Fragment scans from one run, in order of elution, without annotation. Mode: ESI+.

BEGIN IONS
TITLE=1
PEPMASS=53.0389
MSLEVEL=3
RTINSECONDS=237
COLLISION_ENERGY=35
53.1628 100
52.6890 91
END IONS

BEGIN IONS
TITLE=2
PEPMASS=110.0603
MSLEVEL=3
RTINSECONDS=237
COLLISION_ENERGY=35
110.0603 100
89.2150 23
80.9748 25
51.7069 27
END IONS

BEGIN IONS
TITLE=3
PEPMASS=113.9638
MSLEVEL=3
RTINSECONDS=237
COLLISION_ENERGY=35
98.7004 21
85.0197 22
72.9376 100
66.7967 24
66.2441 24
55.3319 24
END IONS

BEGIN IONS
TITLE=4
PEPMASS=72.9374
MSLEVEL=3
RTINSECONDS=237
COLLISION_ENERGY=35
72.9375 100
END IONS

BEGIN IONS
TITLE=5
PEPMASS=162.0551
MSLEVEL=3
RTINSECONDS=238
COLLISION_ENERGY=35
162.0549 100
148.1868 1
144.0444 41
134.0601 22
116.0496 43
107.0491 2
106.0653 3
91.0540 2
89.0389 4
79.0533 1
END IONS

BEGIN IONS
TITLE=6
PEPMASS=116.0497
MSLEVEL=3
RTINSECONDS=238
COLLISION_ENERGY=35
116.0496 66
90.0345 4
89.0388 100
63.0231 10
END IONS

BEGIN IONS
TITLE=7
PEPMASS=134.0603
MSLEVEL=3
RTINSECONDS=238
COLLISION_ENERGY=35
134.0601 100
116.0499 17
107.0491 13
106.0654 11
88.0866 5
END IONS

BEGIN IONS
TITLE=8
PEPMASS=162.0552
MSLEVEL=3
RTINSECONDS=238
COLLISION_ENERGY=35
162.0547 100
148.1822 21
144.0454 34
116.0504 30
61.0351 16
END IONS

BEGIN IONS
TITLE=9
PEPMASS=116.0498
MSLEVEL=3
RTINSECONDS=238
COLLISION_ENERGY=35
116.0492 82
89.0390 100
78.6840 12
71.1253 12
END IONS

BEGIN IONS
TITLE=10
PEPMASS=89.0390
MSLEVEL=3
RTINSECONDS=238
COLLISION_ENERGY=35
89.0388 100
63.0235 41
END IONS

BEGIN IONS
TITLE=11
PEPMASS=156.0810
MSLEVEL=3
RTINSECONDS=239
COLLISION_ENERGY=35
156.0810 80
148.1735 5
129.0700 100
128.0626 14
121.9340 4
66.2462 4
END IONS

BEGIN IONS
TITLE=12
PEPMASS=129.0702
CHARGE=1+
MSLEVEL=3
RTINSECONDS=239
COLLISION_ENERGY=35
129.0702 100
103.0551 15
80.9564 8
64.9018 8
55.0843 8
END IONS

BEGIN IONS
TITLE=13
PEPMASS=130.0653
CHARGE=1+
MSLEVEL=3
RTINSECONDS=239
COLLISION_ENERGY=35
130.0650 100
128.0627 86
64.9578 11
END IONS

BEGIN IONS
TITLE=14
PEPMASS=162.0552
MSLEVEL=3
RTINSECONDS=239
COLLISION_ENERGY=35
162.0551 100
148.1871 16
144.0447 32
140.6786 9
116.0500 30
83.6758 8
58.3407 8
END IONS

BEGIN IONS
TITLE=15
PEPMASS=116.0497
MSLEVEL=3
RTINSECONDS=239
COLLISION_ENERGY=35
116.0496 85
107.5693 3
90.0342 3
89.0388 100
63.0233 10
62.9308 3
END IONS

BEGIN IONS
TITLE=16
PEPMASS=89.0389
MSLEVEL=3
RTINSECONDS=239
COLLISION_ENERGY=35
89.0389 100
86.6051 6
63.0233 66
55.9266 7
END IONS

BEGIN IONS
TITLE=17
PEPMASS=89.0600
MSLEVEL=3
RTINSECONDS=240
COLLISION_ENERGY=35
86.0777 91
85.8817 93
80.6663 94
74.6435 95
72.0857 90
56.7511 90
55.5345 92
55.4715 100
54.9233 94
52.8692 97
END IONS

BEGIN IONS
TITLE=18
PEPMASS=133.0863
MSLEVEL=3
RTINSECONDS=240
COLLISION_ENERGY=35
76.1773 90
74.1772 88
65.5434 100
61.2249 100
END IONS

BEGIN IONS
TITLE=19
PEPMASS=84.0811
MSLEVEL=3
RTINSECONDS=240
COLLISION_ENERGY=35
80.6079 89
77.1737 100
69.0094 87
68.6016 74
68.1333 92
61.7925 75
59.8106 76
54.2320 82
51.8285 78
50.2522 74
END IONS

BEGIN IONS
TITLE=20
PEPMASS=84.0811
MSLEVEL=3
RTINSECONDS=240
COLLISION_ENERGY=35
84.0810 100
82.0655 6
72.1420 2
68.5850 2
56.0498 39
55.0546 6
END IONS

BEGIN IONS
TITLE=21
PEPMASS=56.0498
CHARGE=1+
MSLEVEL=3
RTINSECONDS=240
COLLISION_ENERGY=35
56.0497 84
53.4626 86
53.0259 82
51.2839 74
50.2881 100
END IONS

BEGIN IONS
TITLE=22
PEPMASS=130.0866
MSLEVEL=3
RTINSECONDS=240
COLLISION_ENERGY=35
86.5456 100
73.2534 83
50.0724 86
END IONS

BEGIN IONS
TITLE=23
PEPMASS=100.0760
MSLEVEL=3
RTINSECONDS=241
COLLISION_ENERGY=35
100.0759 100
90.8942 8
56.0497 59
55.0540 13
END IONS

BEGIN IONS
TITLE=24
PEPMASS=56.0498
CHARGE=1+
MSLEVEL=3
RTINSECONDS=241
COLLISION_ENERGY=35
56.0500 100
END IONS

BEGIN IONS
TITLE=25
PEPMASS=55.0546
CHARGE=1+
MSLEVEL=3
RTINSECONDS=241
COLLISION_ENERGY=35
52.9608 100
51.7553 84
END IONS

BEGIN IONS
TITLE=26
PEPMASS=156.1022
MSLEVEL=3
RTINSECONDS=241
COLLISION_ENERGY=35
148.1860 100
107.7202 60
69.0697 76
56.8140 80
END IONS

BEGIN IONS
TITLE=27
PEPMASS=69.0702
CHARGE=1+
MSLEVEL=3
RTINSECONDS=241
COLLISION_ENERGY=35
65.0390 77
51.0234 100
END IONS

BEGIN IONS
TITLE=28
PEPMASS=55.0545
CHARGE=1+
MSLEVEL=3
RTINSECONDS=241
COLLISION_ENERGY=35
51.0232 100
END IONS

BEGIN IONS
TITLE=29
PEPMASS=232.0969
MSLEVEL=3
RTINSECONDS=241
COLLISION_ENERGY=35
232.0962 100
188.0710 14
178.2998 21
178.2672 23
148.1783 27
128.7557 10
112.2719 9
93.1284 10
END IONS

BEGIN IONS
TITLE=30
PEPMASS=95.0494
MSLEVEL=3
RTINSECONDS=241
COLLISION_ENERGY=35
95.0494 100
83.3801 50
80.7045 60
72.4324 46
67.6287 48
66.7850 52
66.0663 50
59.9600 53
56.4986 49
51.4437 50
END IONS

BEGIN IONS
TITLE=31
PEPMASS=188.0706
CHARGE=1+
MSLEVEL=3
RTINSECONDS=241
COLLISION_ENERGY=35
188.0701 100
71.2826 12
END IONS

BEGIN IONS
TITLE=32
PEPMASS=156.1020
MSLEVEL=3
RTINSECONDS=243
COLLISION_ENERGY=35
121.9000 88
91.8477 100
90.3695 98
END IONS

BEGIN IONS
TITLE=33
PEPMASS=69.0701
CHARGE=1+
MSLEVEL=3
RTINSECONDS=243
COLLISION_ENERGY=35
65.0387 97
60.1839 41
57.3368 43
56.9999 38
53.0388 52
51.0233 100
END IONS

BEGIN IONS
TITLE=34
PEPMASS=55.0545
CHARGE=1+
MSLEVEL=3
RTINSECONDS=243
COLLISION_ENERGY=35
53.0388 32
51.0233 100
END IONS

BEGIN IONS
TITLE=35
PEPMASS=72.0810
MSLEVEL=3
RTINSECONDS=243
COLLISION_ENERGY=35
72.0809 100
70.0655 16
57.0575 25
56.0496 11
55.1648 5
55.0546 22
END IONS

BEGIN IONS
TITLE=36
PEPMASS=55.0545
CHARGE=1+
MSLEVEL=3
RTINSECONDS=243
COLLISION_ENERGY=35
52.8410 100
END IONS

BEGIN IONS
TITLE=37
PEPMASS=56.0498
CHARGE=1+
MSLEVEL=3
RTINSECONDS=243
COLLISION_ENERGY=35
56.0498 100
53.1385 39
52.7844 45
52.4442 34
50.0480 36
END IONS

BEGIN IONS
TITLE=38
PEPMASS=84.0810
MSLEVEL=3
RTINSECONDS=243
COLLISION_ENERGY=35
84.0809 100
72.7601 16
67.0546 32
56.9990 14
56.0499 88
55.0546 20
END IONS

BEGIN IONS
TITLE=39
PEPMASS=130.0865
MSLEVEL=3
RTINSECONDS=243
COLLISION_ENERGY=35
84.0811 100
68.7173 9
67.0545 29
62.2323 8
56.0503 9
END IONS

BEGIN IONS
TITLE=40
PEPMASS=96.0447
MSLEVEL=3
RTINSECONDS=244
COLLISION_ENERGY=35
96.0446 100
66.2564 16
END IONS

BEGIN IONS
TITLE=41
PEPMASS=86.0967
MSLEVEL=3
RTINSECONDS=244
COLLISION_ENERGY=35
86.0972 100
END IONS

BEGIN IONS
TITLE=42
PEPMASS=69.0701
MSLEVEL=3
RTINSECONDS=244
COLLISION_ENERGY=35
62.7303 90
60.4626 80
60.2717 93
58.9118 93
58.5865 75
57.7265 83
57.5406 84
56.7944 83
53.3377 100
52.9314 89
END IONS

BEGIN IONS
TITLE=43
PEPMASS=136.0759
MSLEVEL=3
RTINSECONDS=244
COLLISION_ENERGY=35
136.0761 100
108.0805 25
95.0498 41
93.0703 30
91.0542 92
77.0387 94
73.9799 17
53.1875 15
END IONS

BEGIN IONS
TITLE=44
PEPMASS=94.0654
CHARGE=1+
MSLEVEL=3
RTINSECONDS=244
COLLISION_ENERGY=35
94.0652 100
77.0390 41
60.7586 29
END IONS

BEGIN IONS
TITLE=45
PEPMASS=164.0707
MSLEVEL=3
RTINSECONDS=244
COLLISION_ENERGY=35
99.0589 82
56.3219 92
55.0580 82
50.3859 100
END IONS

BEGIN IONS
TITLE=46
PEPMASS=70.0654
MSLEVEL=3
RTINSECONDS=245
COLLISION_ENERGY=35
70.0654 100
60.6702 6
END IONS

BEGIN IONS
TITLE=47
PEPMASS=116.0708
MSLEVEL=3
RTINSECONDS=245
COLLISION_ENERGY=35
97.6456 94
60.7985 100
END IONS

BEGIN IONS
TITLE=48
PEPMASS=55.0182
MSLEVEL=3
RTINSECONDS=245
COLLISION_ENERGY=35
52.8628 87
51.0051 100
50.9940 70
50.9129 77
50.8195 78
50.5419 88
50.1213 79
END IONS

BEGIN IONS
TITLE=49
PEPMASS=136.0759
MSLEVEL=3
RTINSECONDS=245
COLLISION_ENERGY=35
136.0753 54
91.0544 77
77.0386 100
52.7667 33
END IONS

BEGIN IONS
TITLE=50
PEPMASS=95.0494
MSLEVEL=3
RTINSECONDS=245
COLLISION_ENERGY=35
95.0487 59
77.0391 100
62.6047 56
62.4562 53
56.6808 55
50.5956 65
END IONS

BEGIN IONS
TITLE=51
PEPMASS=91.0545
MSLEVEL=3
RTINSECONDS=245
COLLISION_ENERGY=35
91.0546 100
65.0387 42
END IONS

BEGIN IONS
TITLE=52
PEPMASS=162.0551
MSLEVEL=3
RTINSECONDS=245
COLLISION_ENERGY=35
162.0550 100
148.1718 3
144.0444 41
134.0600 24
116.0496 45
106.0652 3
97.4635 2
91.0546 4
89.0385 3
59.1725 2
END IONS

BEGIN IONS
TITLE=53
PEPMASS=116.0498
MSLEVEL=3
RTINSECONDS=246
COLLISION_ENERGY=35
116.0498 80
110.9854 4
89.0388 100
63.0237 8
60.2986 4
54.4586 4
END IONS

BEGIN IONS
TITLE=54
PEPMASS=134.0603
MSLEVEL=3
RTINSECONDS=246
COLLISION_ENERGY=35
134.0600 100
116.0500 11
107.0491 13
106.0651 9
END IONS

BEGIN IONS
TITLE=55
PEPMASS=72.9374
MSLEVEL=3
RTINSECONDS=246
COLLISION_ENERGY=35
72.9374 100
55.9350 42
END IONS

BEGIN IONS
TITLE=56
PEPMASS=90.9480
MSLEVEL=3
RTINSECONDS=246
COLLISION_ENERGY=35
72.9371 100
70.0793 53
52.8537 52
END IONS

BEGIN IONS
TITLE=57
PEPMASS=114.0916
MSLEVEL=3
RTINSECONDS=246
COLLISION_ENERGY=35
97.8699 87
94.3262 100
90.3992 95
70.3899 96
53.9044 89
END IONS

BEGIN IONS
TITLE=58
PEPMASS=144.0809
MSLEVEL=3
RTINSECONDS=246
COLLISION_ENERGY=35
144.0808 100
142.0664 1
128.0478 4
127.0544 3
117.0708 9
115.0545 5
103.0545 5
95.0494 1
91.0549 2
77.0392 2
END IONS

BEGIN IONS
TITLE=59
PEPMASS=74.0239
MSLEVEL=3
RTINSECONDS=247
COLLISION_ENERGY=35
55.5577 100
END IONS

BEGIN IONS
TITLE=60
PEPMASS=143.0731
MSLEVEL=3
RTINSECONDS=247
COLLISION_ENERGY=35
143.0732 100
128.0486 18
127.0549 6
117.0714 28
116.0624 6
115.0545 22
103.0542 22
95.0487 5
91.0548 10
77.0390 8
END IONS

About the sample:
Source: Homo sapiens
Mass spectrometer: Thermo Fusion Tribrid Orbitrap
Sample: extract: 80% methanol with 0.1% formic acid; material: feces; treatment: defined diet; chromatography: Reversed phase; BEH C18 column (2.1 × 100 mm, 1.7 µm particle size; )
Study: Global profiling for human feces
